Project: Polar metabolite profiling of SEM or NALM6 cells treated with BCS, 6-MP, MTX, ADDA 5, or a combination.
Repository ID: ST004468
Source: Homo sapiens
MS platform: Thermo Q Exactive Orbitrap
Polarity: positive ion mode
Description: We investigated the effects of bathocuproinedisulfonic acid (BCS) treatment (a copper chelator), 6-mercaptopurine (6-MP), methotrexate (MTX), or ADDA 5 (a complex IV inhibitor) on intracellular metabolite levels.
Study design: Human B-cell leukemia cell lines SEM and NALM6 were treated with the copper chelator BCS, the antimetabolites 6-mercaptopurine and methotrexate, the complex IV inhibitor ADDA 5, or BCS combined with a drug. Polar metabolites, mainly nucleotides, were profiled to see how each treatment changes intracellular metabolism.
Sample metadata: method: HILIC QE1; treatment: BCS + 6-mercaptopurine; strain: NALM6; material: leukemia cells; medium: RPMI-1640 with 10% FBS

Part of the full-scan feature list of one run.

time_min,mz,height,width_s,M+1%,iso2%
11.55,190.107,3.3e4,44,-,-
11.55,286.097,2.6e4,31,-,-
11.58,153.023,6.4e5,18,6,4
11.58,341.003,3.0e5,10,-,-
11.58,387.013,2.5e5,21,-,-
11.58,461.103,2.1e5,15,20,-
11.58,361.039,1.9e5,18,-,-
11.58,383.022,1.2e5,18,-,-
11.58,359.058,7.9e4,25,-,-
11.58,378.066,7.2e4,20,-,-
11.58,406.059,6.2e4,20,-,-
11.58,501.096,5.5e4,15,-,-
11.58,497.124,3.9e4,23,-,-
11.58,479.114,3.8e4,23,-,-
11.58,205.060,3.0e4,67,-,-
11.58,164.055,2.8e4,28,-,-
11.58,156.102,2.8e4,26,-,-
11.58,250.118,2.8e4,11,-,-
11.58,199.015,2.7e4,11,-,-
11.58,434.092,2.6e4,15,-,-
11.61,284.069,7.3e4,25,-,-
11.66,141.051,3.3e4,34,-,-
11.66,123.100,2.8e4,48,-,-
11.69,505.975,7.9e4,15,-,-
11.69,484.994,5.3e4,16,-,-
11.69,367.026,4.8e4,18,-,-
11.69,255.043,3.1e4,25,-,-
11.69,364.087,2.9e4,20,-,-
11.69,189.196,2.9e4,11,-,-
11.69,136.075,2.7e4,16,-,-
11.69,313.143,2.6e4,13,-,-
11.69,175.180,2.6e4,21,-,-
11.75,828.256,8.8e4,21,-,-
11.75,404.024,3.9e4,15,-,-
11.75,484.253,2.9e4,30,-,-
11.77,483.991,4.8e5,16,-,-
11.77,380.042,3.7e5,13,12,8
11.77,243.965,1.6e5,15,-,-
11.77,248.040,6.2e4,13,-,-
11.77,168.034,5.3e4,13,-,-
11.77,284.991,4.9e4,15,-,-
11.77,181.990,4.6e4,56,-,-
11.77,334.076,4.0e4,11,-,-
11.77,392.082,3.9e4,16,-,-
11.77,149.064,3.6e4,39,-,-
11.77,198.185,3.3e4,28,-,-
11.77,259.939,3.2e4,13,-,-
11.77,398.092,3.2e4,39,-,-
11.77,233.065,3.0e4,39,-,-
11.77,250.092,3.0e4,10,-,-
11.77,142.086,2.8e4,49,-,-
11.80,263.087,7.8e5,10,11,-
11.80,344.049,2.9e5,10,13,-
11.80,360.055,8.5e4,18,-,-
11.80,640.045,8.2e4,11,-,-
11.80,320.001,7.8e4,15,-,-
11.80,828.422,6.5e4,28,-,-
11.80,159.040,5.9e4,13,-,-
11.80,402.024,5.2e4,11,-,-
11.80,440.943,5.1e4,15,-,-
11.80,245.077,4.6e4,10,-,-
11.80,286.248,4.2e4,69,-,-
11.80,830.586,3.9e4,11,-,-
11.80,351.151,3.9e4,15,-,-
11.80,507.109,3.7e4,20,-,-
11.80,168.011,3.3e4,20,-,-
11.80,568.032,3.2e4,11,-,-
11.80,212.164,3.0e4,71,-,-
11.80,292.150,2.8e4,28,-,-
11.80,170.044,2.7e4,23,-,-
11.83,407.043,1.4e5,11,-,-
11.83,402.087,1.4e5,10,-,-
11.83,633.161,1.3e5,8,-,-
11.83,119.085,7.9e4,43,-,-
11.83,288.082,6.9e4,11,-,-
11.83,289.066,6.6e4,15,-,-
11.83,520.104,6.2e4,16,-,-
11.83,289.150,2.7e4,38,-,-
11.86,403.061,1.7e5,15,-,-
11.86,350.057,6.7e4,11,-,-
11.86,425.043,6.2e4,15,-,-
11.86,227.066,2.6e4,18,-,-
11.88,709.647,4.4e4,18,-,-
11.94,98.071,3.8e5,7,-,-
11.94,480.098,1.2e5,18,-,-
11.94,189.159,1.0e5,21,-,-
11.94,463.071,4.9e4,16,-,-
11.94,404.065,2.7e4,11,-,-
11.96,424.101,1.5e5,10,18,-
11.96,369.249,6.3e4,26,-,-
11.96,485.053,3.5e4,18,-,-
11.99,710.077,1.0e5,21,-,-
12.02,828.088,1.1e5,13,-,-
12.05,710.506,3.8e4,11,-,-
12.07,124.082,8.4e4,10,-,-
12.07,333.092,6.8e4,15,-,-
12.07,334.076,6.4e4,13,-,-
12.10,133.097,1.1e5,21,-,-
12.10,213.015,5.1e4,20,-,-
12.10,230.042,3.4e4,23,-,-
12.10,161.092,2.9e4,71,-,-
12.13,390.958,3.9e5,18,5,-
12.13,412.940,2.3e5,18,-,-
12.13,434.922,5.8e4,18,-,-
12.13,274.971,5.6e4,18,-,-
12.13,407.985,4.8e4,20,-,-
12.13,200.932,4.7e4,21,-,-
12.13,336.945,4.1e4,30,-,-
12.13,403.118,3.9e4,36,-,-
12.13,88.112,3.6e4,38,-,-
12.13,267.083,3.4e4,39,-,-
12.13,225.071,2.7e4,31,-,-
12.13,239.012,2.6e4,74,-,-
12.16,292.982,1.8e5,31,-,-
12.16,438.098,5.1e4,15,-,-
12.16,115.086,4.5e4,28,-,-
12.18,310.008,2.8e5,30,-,-
12.18,116.070,2.1e5,30,-,-
12.18,253.008,4.0e4,21,-,-
12.18,180.972,3.9e4,18,-,-
12.18,121.076,2.7e4,102,-,-
12.18,158.986,2.6e4,38,-,-
12.21,176.994,1.9e5,30,-,-
12.21,314.963,1.8e5,30,-,-
12.21,162.961,9.6e4,21,-,-
12.21,124.082,7.5e4,21,-,-
12.21,97.028,6.8e4,20,-,-
12.24,185.111,2.2e5,81,-,-
12.24,184.943,3.2e4,31,-,-
12.24,365.025,3.0e4,43,-,-
12.24,419.113,3.0e4,38,-,-
12.24,327.034,2.8e4,15,-,-
12.27,408.113,1.7e5,16,19,-
12.27,345.045,1.4e5,21,-,-
12.27,507.259,3.2e4,92,-,-
12.27,760.584,2.9e4,13,-,-
12.27,185.184,2.6e4,43,-,-
12.29,363.055,8.0e5,18,14,3
12.29,385.037,5.5e5,21,16,-
12.29,380.082,2.5e5,20,-,-
12.29,358.076,5.0e4,15,-,-
12.29,317.050,4.7e4,16,-,-
12.29,339.055,3.4e4,18,-,-
12.29,341.048,3.0e4,15,-,-
12.29,171.028,3.0e4,16,-,-
12.29,149.082,2.6e4,15,-,-
12.32,124.082,9.2e4,20,-,-
12.35,98.071,3.5e5,20,-,-
12.35,85.039,4.5e4,16,-,-
12.38,523.997,4.7e5,18,-,-
12.38,401.011,1.8e5,21,-,-
12.38,386.071,7.0e4,18,-,-
12.38,124.083,5.4e4,12,-,-
12.38,407.019,5.2e4,20,-,-
12.38,356.082,3.2e4,20,-,-
12.38,346.048,3.2e4,15,-,-
12.38,204.050,2.7e4,31,-,-
12.38,153.018,2.6e4,10,-,-
12.43,497.096,4.1e4,23,-,-
12.43,618.943,3.5e4,12,-,-
12.46,347.072,2.1e5,13,15,-
12.46,230.113,1.1e5,41,-,-
12.46,545.980,8.3e4,15,-,-
12.46,525.000,5.6e4,18,-,-
12.46,369.053,5.5e4,13,-,-
12.49,439.044,1.3e5,18,19,-
12.49,381.026,1.2e5,15,-,-
12.49,152.056,5.4e4,35,-,-
12.49,123.079,4.9e4,36,-,-
12.49,403.008,3.9e4,18,-,-
12.49,444.031,2.7e4,21,-,-
12.49,377.119,2.7e4,8,-,-
12.49,260.185,2.6e4,72,-,-
12.51,710.078,5.4e4,15,-,-
12.60,366.066,1.5e5,18,-,-
12.60,371.022,1.0e5,13,-,-
12.60,119.085,8.0e4,13,-,-
12.60,393.003,4.6e4,13,-,-
12.60,331.029,2.9e4,16,-,-
12.62,161.128,5.4e4,25,-,-
12.65,827.919,3.7e4,16,-,-
12.68,104.107,8.2e4,18,-,-
12.68,144.102,3.4e4,36,-,-
12.68,254.121,2.6e4,10,-,-
12.70,259.140,3.2e4,64,-,-
12.76,125.084,7.4e4,10,-,-
12.76,178.108,3.2e4,15,-,-
12.76,710.219,3.1e4,13,-,-
12.81,234.982,3.3e4,28,-,-
12.87,857.567,2.6e4,16,-,-
12.95,365.025,3.1e4,7,-,-
13.01,779.609,3.6e4,8,-,-
13.03,347.072,6.7e4,16,-,-
13.03,779.517,4.9e4,13,-,-
13.03,153.993,2.9e4,71,-,-
13.06,176.139,1.5e5,51,-,-
13.09,206.083,6.4e4,8,-,-
13.09,306.092,5.8e4,8,-,-
13.12,249.108,2.8e4,16,-,-
13.12,169.977,2.6e4,10,-,-
